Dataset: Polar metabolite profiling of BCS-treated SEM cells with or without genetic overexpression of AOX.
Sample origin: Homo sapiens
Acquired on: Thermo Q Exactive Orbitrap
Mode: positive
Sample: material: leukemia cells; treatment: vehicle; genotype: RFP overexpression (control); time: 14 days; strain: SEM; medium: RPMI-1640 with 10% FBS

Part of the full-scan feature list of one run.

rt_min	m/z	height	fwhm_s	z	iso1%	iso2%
9.86	688.128	3.0e6	12	1	25	11
9.86	710.111	6.2e5	12	1	19	-
9.91	505.068	3.8e7	12	1	21	7
9.91	148.060	1.6e7	6	1	7	-
9.91	130.050	9.3e6	4	1	5	-
9.91	147.076	2.5e6	6	-	-	-
9.91	84.044	1.1e6	6	-	-	-
9.91	258.109	6.5e5	7	-	-	-
9.93	508.071	6.7e6	13	1	16	10
9.93	131.118	1.4e6	7	-	-	-
9.96	527.050	1.2e6	13	1	21	10
9.96	173.021	8.7e5	10	-	-	-
10.01	131.118	1.1e6	12	-	-	-
10.01	477.079	6.8e5	18	1	19	-
10.03	130.050	1.3e6	23	-	-	-
10.03	250.092	1.0e6	12	1	10	-
10.08	166.071	1.7e7	12	1	6	1
10.11	118.086	1.8e6	11	-	-	-
10.11	189.196	1.0e6	68	-	-	-
10.13	428.034	3.2e6	15	1	11	3
10.13	192.050	8.0e5	14	1	8	-
10.16	210.060	1.2e6	14	1	6	-
10.16	245.113	6.7e5	14	1	11	-
10.18	138.055	9.4e5	11	1	6	-
10.21	608.087	3.2e6	14	1	20	5
10.21	204.086	2.4e6	11	1	9	-
10.21	74.096	2.1e6	439	1	5	-
10.23	630.066	7.9e5	15	1	22	7
10.28	275.087	7.0e5	14	1	10	-
10.33	249.045	9.6e5	12	-	-	-
10.38	165.088	1.7e6	8	-	-	-
10.61	263.123	4.0e6	11	1	11	1
10.64	165.088	2.7e6	24	-	-	-
10.66	203.052	5.1e6	9	1	7	-
10.66	223.074	1.4e6	9	1	11	5
10.66	156.077	1.3e6	37	1	6	-
10.66	244.079	1.2e6	9	1	8	-
10.94	231.011	1.4e6	11	1	7	-
10.94	210.061	7.7e5	11	1	7	-
10.97	365.080	6.2e5	15	1	14	-
11.02	212.095	5.3e6	26	1	8	4
11.02	737.989	8.2e5	12	1	31	18
11.04	508.001	1.2e7	15	1	12	3
11.04	584.086	8.8e5	12	1	18	6
11.07	529.970	3.0e6	14	1	24	15
11.07	405.007	1.6e6	14	1	10	3
11.07	570.996	1.5e6	15	1	26	17
11.07	422.034	6.6e5	14	1	11	-
11.10	136.061	1.6e6	11	1	5	-
11.12	291.129	9.3e5	12	1	11	-
11.22	177.050	1.3e6	11	1	5	-
11.22	134.045	1.0e6	11	1	5	-
11.25	199.032	1.1e6	11	1	6	-
11.38	305.097	2.2e6	11	1	12	2
11.38	327.078	1.5e6	11	1	10	-
11.38	350.154	6.1e5	11	1	14	-
11.40	277.102	7.5e5	11	1	10	-
11.56	242.641	6.2e5	15	2	27	-
11.68	136.062	9.5e5	40	-	-	-
11.71	118.086	1.9e6	164	-	-	-
11.84	157.170	8.8e5	107	-	-	-
11.99	171.149	9.5e5	18	-	-	-
12.04	484.974	1.7e6	15	1	10	4
12.04	502.001	1.2e6	15	1	10	4
12.04	506.943	6.2e5	17	1	26	17
12.35	483.990	9.6e5	17	1	10	3
12.45	306.092	6.2e5	11	1	10	-
12.50	133.097	2.1e6	15	1	6	-
12.50	116.070	1.2e6	17	1	5	-
12.99	523.997	7.5e5	19	1	12	3
13.58	155.127	4.5e6	9	-	-	-
13.61	137.103	2.2e6	15	-	-	-
13.61	130.086	8.7e5	17	-	-	-
13.61	147.113	7.4e5	17	1	7	-
13.66	322.075	7.4e6	11	1	12	2
13.66	344.057	4.8e6	11	1	12	2
13.66	360.031	7.8e5	9	1	15	8
13.66	304.065	7.8e5	11	1	11	-
13.66	367.133	6.9e5	9	1	12	-
13.66	665.125	6.6e5	8	1	25	6
13.84	175.119	3.6e6	6	-	-	-
14.05	175.119	3.5e7	22	1	6	-
14.15	185.127	1.7e7	20	-	-	-
14.15	184.124	8.0e5	20	-	-	-
14.23	118.086	1.8e6	289	-	-	-
15.71	171.149	9.6e5	394	-	-	-
17.32	165.087	8.6e5	33	1	6	-
17.81	146.165	8.0e5	376	-	-	-
17.93	128.957	1.6e6	23	-	-	-
17.93	884.787	9.8e5	25	-	-	-
17.93	685.822	9.6e5	13	-	-	-
17.93	769.803	8.5e5	19	-	-	-
17.93	448.848	7.8e5	23	-	-	-
17.96	760.784	1.7e6	22	-	-	-
17.96	844.766	1.3e6	22	-	-	-
17.96	771.776	8.6e5	13	-	-	-
17.96	487.841	8.4e5	25	-	-	-
17.96	656.798	7.9e5	22	-	-	-
17.96	731.746	6.9e5	19	-	-	-
17.98	486.863	5.1e6	26	1	8	4
